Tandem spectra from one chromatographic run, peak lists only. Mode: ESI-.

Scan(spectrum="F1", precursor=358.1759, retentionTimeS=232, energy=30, mz_array=[41.999, 114.053, 152.063, 243.114], intensity_array=[97.0, 22.8, 79.1, 100.0])

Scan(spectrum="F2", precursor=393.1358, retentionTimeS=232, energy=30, mz_array=[59.014, 152.037, 303.086], intensity_array=[10.6, 100.0, 4.0])

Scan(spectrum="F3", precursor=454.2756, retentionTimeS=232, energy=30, mz_array=[136.989, 182.048, 208.113, 208.124, 368.273, 392.268, 412.249, 454.276], intensity_array=[24.4, 14.1, 7.5, 22.6, 100.0, 31.0, 63.5, 100.0])

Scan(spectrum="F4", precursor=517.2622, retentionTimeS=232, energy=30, mz_array=[59.015, 61.991, 217.002, 374.982, 454.268], intensity_array=[6.5, 30.1, 100.0, 82.2, 72.4])

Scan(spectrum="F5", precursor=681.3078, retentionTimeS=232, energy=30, mz_array=[599.317, 621.279], intensity_array=[100.0, 21.7])

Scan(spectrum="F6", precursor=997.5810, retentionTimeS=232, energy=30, mz_array=[397.123, 769.365, 997.575], intensity_array=[25.2, 43.9, 100.0])

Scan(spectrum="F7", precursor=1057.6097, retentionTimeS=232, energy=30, mz_array=[997.597, 997.634], intensity_array=[100.0, 10.4])

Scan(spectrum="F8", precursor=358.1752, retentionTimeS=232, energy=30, mz_array=[152.061, 190.990], intensity_array=[22.3, 100.0])

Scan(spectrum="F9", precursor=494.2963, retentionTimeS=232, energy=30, mz_array=[152.997, 201.147], intensity_array=[100.0, 22.9])

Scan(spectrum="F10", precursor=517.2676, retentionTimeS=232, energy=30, mz_array=[61.988, 217.004, 359.011, 374.977], intensity_array=[100.0, 66.0, 85.0, 28.9])

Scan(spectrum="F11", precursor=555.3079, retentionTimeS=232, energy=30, mz_array=[555.290, 555.311, 555.360], intensity_array=[27.8, 100.0, 88.9])

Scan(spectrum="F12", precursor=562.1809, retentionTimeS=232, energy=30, mz_array=[106.982, 184.064], intensity_array=[100.0, 65.6])

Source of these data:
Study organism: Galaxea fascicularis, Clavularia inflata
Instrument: ABI Sciex 6600 TripleTOF
Preparation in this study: Frozen holobiont ground, extracted with methanol/acetonitrile/water (2:2:1), dried, reconstituted in acetonitrile/water; HILIC (BEH Amide) LC-MS/MS on TripleTOF 6600, IDA, positive and negative modes.
Run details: method: HILIC, negative mode; material: whole coral holobiont; time: 72 h; treatment: heat stress (33 °C); chromatography: HILIC; ACQUITY UPLC BEH Amide (100 x 2.1mm,1.7um)
Title: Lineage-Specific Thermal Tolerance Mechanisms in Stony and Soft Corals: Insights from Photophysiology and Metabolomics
